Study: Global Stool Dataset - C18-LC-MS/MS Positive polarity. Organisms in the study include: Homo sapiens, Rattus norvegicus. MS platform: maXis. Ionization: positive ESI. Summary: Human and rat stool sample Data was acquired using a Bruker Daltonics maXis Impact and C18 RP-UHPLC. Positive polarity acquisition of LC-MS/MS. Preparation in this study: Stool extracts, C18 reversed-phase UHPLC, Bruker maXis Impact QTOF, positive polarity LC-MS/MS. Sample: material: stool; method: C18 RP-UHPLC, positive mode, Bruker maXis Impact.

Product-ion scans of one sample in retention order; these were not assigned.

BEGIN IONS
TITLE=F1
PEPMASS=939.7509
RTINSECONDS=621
643.4801 32
641.4899 100
640.4893 515
639.4866 999
637.4657 39
375.2394 216
358.2359 80
357.2309 428
340.2231 47
339.2206 142
END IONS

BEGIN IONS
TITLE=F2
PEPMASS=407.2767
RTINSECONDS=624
407.2752 999
405.1830 94
353.1915 96
344.1925 99
319.2530 121
276.2295 106
262.1678 106
252.0551 94
137.0905 94
89.8744 94
END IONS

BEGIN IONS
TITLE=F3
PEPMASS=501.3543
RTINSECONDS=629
501.3550 999
499.3741 137
451.1870 77
433.2050 76
381.8362 72
339.2139 93
169.1033 69
157.0980 69
155.0097 68
126.0597 69
END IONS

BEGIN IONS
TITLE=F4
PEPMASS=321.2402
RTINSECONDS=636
321.2375 999
272.0924 108
246.8625 89
228.1311 88
221.0973 90
202.1735 86
137.1372 89
111.0869 89
107.0802 85
106.0747 92
END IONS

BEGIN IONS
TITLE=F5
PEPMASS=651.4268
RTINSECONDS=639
651.4260 126
373.1887 119
372.1908 292
371.1867 999
369.1874 159
355.1775 76
354.1787 90
353.1767 298
351.1652 78
321.2370 137
END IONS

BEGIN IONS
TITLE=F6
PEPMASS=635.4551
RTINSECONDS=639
635.4519 430
374.2253 143
373.2223 628
357.2240 116
356.2168 215
355.2150 999
338.2108 139
337.2048 724
335.1239 177
321.2376 405
END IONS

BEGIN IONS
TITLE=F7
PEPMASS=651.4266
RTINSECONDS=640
651.4233 201
372.1868 316
371.1858 999
369.1919 97
355.2144 125
354.1779 105
353.1755 402
350.2638 160
322.2416 114
321.2444 175
END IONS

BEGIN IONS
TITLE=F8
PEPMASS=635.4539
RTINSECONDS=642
635.4523 238
454.1717 127
373.2238 333
371.1860 184
356.2183 283
355.2144 999
339.1896 163
337.2056 495
322.2418 191
321.2403 941
END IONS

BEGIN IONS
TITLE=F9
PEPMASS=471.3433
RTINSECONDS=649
471.3417 999
335.1767 84
321.2758 125
223.0440 82
187.0010 113
159.0047 77
147.1168 73
140.0786 75
114.0903 72
86.0972 84
END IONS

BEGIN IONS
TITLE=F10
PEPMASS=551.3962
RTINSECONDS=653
374.7602 309
374.2590 999
338.2071 247
337.2039 405
319.1913 242
243.1417 639
197.1187 327
161.1304 289
137.1353 272
131.0017 788
END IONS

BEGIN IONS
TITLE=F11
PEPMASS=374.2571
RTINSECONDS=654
337.2020 999
319.1937 390
264.2403 220
263.2301 284
189.1655 236
149.0130 446
131.0012 647
119.0872 249
109.1026 419
95.0844 302
END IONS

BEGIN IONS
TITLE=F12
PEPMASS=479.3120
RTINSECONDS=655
479.3123 999
395.2539 219
339.2212 118
337.2144 84
327.1924 122
256.9672 101
201.0869 82
165.0899 232
151.0802 91
125.0886 82
END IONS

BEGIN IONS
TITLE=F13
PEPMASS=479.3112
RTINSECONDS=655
479.3129 999
444.3051 157
444.2213 203
403.2107 113
398.3004 118
395.2600 151
354.1708 212
353.1718 311
325.1737 115
165.0905 200
END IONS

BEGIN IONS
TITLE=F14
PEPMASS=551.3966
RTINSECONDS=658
393.2285 290
374.7607 340
374.2546 806
338.2072 216
337.2711 255
337.2041 999
319.1940 626
206.1218 319
197.1196 671
131.0005 354
END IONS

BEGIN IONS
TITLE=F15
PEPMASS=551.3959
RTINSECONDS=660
374.7581 938
374.2584 999
338.2121 260
337.2036 738
319.1891 417
243.1437 439
206.1259 506
197.1183 460
149.0134 236
131.0027 306
END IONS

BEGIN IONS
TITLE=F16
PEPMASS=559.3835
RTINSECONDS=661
412.2119 104
411.2041 179
353.1839 156
351.1568 174
337.2738 109
336.1680 282
335.1660 999
333.1576 228
263.2392 327
233.0876 103
END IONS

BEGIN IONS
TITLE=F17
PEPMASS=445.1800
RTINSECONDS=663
443.3365 454
395.2672 199
353.1726 232
335.1701 616
333.1563 454
184.9514 290
182.9504 999
164.9864 199
117.0734 194
94.0738 192
END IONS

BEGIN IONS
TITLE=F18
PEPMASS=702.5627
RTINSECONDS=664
378.2701 108
377.2661 352
350.2958 100
349.2899 236
349.2320 57
348.2871 999
347.2557 32
337.1997 24
335.1623 27
END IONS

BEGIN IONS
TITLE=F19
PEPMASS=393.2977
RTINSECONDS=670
393.2939 999
303.1802 166
285.1715 177
278.2485 131
267.1588 127
229.0629 99
216.0376 104
190.9989 99
163.1114 116
159.1150 102
END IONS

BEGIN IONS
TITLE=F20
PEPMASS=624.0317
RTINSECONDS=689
624.0339 47
622.0295 999
558.0181 42
541.0078 34
540.0065 187
477.9862 70
475.9921 51
415.9654 53
393.9714 53
351.9576 48
END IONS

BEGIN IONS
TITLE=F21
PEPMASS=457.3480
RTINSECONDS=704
457.3521 999
376.7300 142
355.1834 142
339.2267 144
321.2165 187
244.2087 154
195.0250 148
159.9861 138
133.9481 136
128.0717 148
END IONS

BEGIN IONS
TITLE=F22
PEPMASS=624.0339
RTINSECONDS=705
622.0293 999
558.0165 61
541.0139 36
540.0037 145
477.9884 82
475.9899 33
455.9825 47
415.9760 24
413.9725 47
393.9704 32
END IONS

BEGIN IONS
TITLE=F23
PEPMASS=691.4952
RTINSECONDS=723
691.4963 999
689.4239 166
571.0260 140
565.0568 155
535.1063 131
447.2323 132
377.1809 147
335.1187 131
206.0869 142
168.1018 136
END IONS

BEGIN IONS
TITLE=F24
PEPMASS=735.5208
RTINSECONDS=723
735.5149 999
644.8152 161
627.5388 154
584.9223 189
527.0853 161
455.3712 161
428.2174 150
333.1167 177
183.0643 177
133.0800 226
END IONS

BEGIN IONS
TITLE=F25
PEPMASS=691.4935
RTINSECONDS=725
691.4937 999
657.5161 118
507.3538 106
485.3579 104
395.2553 107
365.1461 107
330.0835 138
225.0940 106
166.1258 109
166.0362 115
END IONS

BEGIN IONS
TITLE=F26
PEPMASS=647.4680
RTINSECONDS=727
647.4716 999
462.2602 81
431.2750 88
381.2500 78
373.2928 88
369.2636 82
358.2320 93
290.9975 116
249.0881 83
211.0358 153
END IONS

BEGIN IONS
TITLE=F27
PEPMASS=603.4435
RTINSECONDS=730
603.4428 999
601.4346 70
493.7988 62
418.1991 63
409.2760 60
343.1203 60
334.2350 64
301.1467 107
293.2246 60
253.1134 64
END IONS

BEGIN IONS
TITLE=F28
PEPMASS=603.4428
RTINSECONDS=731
603.4443 999
378.3139 106
335.2616 117
327.2310 136
306.0493 103
300.1938 104
277.0893 103
236.1689 107
165.1027 107
126.0263 131
END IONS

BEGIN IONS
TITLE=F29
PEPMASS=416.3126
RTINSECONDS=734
416.3134 999
306.2761 451
262.9119 67
253.1675 76
243.1322 68
199.1439 66
195.0890 69
156.9759 71
125.0463 69
107.0823 67
END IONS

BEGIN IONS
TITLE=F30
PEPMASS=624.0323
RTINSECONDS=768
624.0338 23
622.0289 999
558.0151 74
541.0049 27
540.0055 199
477.9885 103
475.9909 36
457.9852 29
455.9865 47
393.9717 56
END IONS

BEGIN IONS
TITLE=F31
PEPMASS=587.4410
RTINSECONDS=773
587.4429 999
585.3917 118
421.2541 136
350.1151 111
341.1942 195
300.1481 135
185.0872 127
184.8895 111
149.0933 136
124.0049 115
END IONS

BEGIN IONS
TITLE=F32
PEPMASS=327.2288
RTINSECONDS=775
327.2298 999
325.2151 145
325.1727 105
256.8814 97
237.1322 99
235.8941 126
212.8794 128
199.1525 99
149.0690 102
124.0880 132
END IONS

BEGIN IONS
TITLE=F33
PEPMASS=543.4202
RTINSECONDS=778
543.4191 999
499.3449 83
372.9323 77
345.1598 76
302.1530 80
285.7220 91
283.0772 77
262.9153 73
128.1034 82
118.0952 79
END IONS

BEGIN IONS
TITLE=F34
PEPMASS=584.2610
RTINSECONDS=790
584.2612 50
301.1525 188
300.1415 196
299.1385 999
297.1194 41
288.1437 77
287.1336 42
286.1311 194
271.1414 54
269.1067 36
END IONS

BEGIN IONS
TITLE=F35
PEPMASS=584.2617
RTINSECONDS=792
584.2618 94
511.2406 50
301.1537 176
300.1419 136
299.1380 999
288.1468 75
287.1313 52
286.1311 159
271.1061 66
227.1170 91
END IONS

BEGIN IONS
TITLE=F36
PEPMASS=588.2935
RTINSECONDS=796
588.2936 27
303.1588 27
302.1575 190
301.1545 999
300.1413 27
299.1389 101
289.1493 41
288.1457 220
273.1583 28
273.1218 24
END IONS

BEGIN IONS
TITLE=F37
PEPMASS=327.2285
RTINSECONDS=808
327.2284 999
325.3254 90
325.2081 121
256.2657 63
186.2190 57
158.9901 51
148.0836 63
125.0975 59
109.0433 53
101.0804 68
END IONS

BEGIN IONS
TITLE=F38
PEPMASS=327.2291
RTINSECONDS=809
327.2277 999
325.3303 64
325.2127 69
284.2971 83
235.9002 83
233.8971 67
229.0269 66
186.2155 73
185.8802 103
141.8724 64
END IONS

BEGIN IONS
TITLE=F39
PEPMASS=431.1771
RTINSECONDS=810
431.1780 999
429.3073 136
417.1319 93
416.1592 122
415.1456 137
386.3303 104
273.1889 90
184.8883 110
152.0959 96
145.1048 88
END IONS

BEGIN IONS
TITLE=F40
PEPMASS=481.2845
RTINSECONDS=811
481.2828 999
479.3522 165
338.2922 110
324.3452 98
245.8799 95
241.2114 96
218.0759 103
216.9004 104
196.1066 98
169.0646 101
END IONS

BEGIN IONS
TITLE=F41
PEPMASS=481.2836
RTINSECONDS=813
481.2835 999
478.3603 88
426.2783 119
372.9742 89
360.2213 95
359.1770 93
266.0605 93
247.1750 89
174.1341 86
114.0393 92
END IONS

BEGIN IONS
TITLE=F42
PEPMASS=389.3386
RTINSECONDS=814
389.3382 480
357.1255 107
313.0732 116
305.1562 107
297.2119 107
259.1066 110
225.9986 113
149.0238 999
121.0315 137
99.0404 103
END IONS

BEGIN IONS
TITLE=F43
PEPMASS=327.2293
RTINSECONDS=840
327.2282 999
325.2136 127
261.8882 76
245.8786 83
243.8827 106
233.9013 91
228.8968 77
220.8611 67
215.8897 104
212.8750 69
END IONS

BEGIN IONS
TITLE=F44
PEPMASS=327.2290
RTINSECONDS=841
327.2289 999
325.2123 110
238.8761 57
233.8988 66
232.8609 60
228.8960 64
220.8703 53
217.8812 84
189.0863 55
132.0890 55
END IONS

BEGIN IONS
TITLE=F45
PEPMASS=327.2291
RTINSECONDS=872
327.2287 999
325.2163 83
243.8820 76
238.8786 85
233.8990 130
220.8684 90
215.8887 76
192.8756 92
116.9693 78
115.9637 85
END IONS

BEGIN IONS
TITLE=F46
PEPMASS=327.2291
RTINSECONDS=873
327.2285 999
325.2111 224
261.8947 91
243.8832 74
238.8805 75
233.9014 77
230.8630 100
228.8969 81
215.8938 100
207.1274 92
END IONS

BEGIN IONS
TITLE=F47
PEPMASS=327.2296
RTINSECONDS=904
327.2287 999
325.2128 270
263.8889 145
243.8863 167
230.8644 129
215.8928 232
210.8865 151
202.8696 156
192.8722 170
115.9652 126
END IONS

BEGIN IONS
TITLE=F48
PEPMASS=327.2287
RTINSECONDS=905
327.2293 999
263.8911 154
245.8813 134
243.8883 148
220.8673 246
215.8908 134
210.8799 173
192.8747 150
116.9726 181
115.9639 168
END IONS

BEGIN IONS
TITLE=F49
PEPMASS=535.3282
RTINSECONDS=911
535.3209 999
426.7926 151
408.7803 242
363.7941 178
355.8330 130
291.1204 151
234.1607 144
126.0288 128
125.0422 134
123.1159 149
END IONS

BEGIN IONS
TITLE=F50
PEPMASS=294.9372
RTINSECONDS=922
248.0013 107
231.9553 132
229.9587 135
211.9450 276
158.9637 262
135.9687 121
133.9752 144
119.9575 305
117.9598 861
115.9640 999
END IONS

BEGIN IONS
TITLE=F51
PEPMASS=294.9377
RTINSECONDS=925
247.9669 252
229.9585 380
211.9449 343
128.9621 195
119.9551 394
118.9675 205
117.9586 922
116.9700 185
115.9634 999
98.9614 170
END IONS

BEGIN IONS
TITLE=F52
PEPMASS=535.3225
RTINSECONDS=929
535.3237 999
490.3389 103
353.8260 100
346.9760 103
281.2149 103
269.0655 98
235.0100 129
232.0393 98
189.0075 131
140.0414 119
END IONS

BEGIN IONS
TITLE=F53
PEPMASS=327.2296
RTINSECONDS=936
327.2282 999
245.8800 146
238.8798 178
235.8975 186
233.8968 253
230.8685 153
222.8655 140
215.8892 143
192.8741 215
115.9635 242
END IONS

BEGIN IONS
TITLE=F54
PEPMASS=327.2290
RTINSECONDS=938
327.2290 999
261.8954 178
245.8786 129
238.8792 296
233.9024 245
228.8959 189
215.8872 215
210.8836 166
192.8746 157
116.9706 191
END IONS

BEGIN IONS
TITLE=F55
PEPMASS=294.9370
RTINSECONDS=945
293.1744 129
249.9647 124
247.9698 290
229.9539 183
211.9456 230
135.9738 158
119.9542 236
118.9653 144
117.9587 651
115.9639 999
END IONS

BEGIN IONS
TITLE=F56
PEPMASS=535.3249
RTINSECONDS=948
535.3218 999
489.3669 155
395.0883 152
289.1669 175
233.9479 157
210.0760 144
195.0591 180
143.9997 196
125.0979 183
90.0595 201
END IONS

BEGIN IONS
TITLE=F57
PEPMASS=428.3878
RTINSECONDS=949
428.3893 999
426.2955 110
316.2102 98
237.1172 94
185.0170 105
184.8899 91
179.0288 95
155.0174 91
145.0198 94
141.0215 97
END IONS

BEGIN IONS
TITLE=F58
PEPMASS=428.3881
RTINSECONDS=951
428.3881 999
412.3468 139
314.1740 82
274.1099 85
193.0154 80
185.0049 85
167.0009 79
158.9648 84
118.9783 88
99.0406 82
END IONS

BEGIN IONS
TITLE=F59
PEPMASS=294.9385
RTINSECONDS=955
253.1172 134
229.9585 270
212.1032 129
211.9469 157
133.9753 121
119.9557 346
117.9603 954
115.9640 999
100.9568 197
94.9455 118
END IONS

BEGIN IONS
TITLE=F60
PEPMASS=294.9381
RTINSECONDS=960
249.9669 139
247.9708 180
229.9542 230
213.1496 107
211.9398 102
163.1473 102
133.9755 250
119.9537 210
117.9599 999
115.9639 757
END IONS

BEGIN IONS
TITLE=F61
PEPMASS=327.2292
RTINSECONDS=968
327.2276 999
325.2073 126
281.1898 145
256.1110 124
251.8884 149
230.8597 124
215.8838 212
207.1142 183
168.8994 147
98.9793 130
END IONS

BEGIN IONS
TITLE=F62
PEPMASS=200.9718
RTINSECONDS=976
159.9435 344
155.9752 309
141.9365 344
138.9664 210
137.9633 545
132.9570 225
114.9485 342
113.9393 153
97.9420 220
96.9370 999
END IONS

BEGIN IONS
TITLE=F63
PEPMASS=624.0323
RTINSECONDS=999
624.0334 36
622.0294 999
558.0142 48
540.0045 160
477.9880 58
475.9924 43
455.9860 34
413.9736 28
393.9718 29
331.9550 39
END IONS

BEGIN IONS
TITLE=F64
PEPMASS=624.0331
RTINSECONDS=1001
624.0339 27
622.0291 999
558.0148 56
540.0070 121
477.9888 72
475.9930 53
455.9881 31
415.9688 34
413.9776 32
331.9530 32
END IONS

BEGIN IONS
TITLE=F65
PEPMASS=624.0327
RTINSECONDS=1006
624.0316 39
622.0292 999
558.0165 66
540.0052 158
477.9873 72
475.9950 44
455.9875 38
415.9702 26
393.9691 51
331.9539 24
END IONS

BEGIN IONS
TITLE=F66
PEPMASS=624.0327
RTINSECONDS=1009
624.0316 33
622.0294 999
558.0156 42
540.0060 161
477.9865 49
475.9938 46
455.9879 28
413.9735 27
393.9696 32
331.9525 25
END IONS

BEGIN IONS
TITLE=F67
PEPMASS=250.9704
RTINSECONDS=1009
168.9426 73
154.9057 71
151.9830 70
149.0930 71
133.9701 384
131.0879 83
115.9584 999
113.9616 108
96.9399 86
83.0807 80
END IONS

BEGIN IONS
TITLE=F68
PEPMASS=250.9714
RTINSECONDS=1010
165.0036 86
162.1379 86
152.9516 111
151.9792 92
133.9698 287
117.9583 117
116.9625 130
115.9592 999
114.9601 131
113.9622 186
END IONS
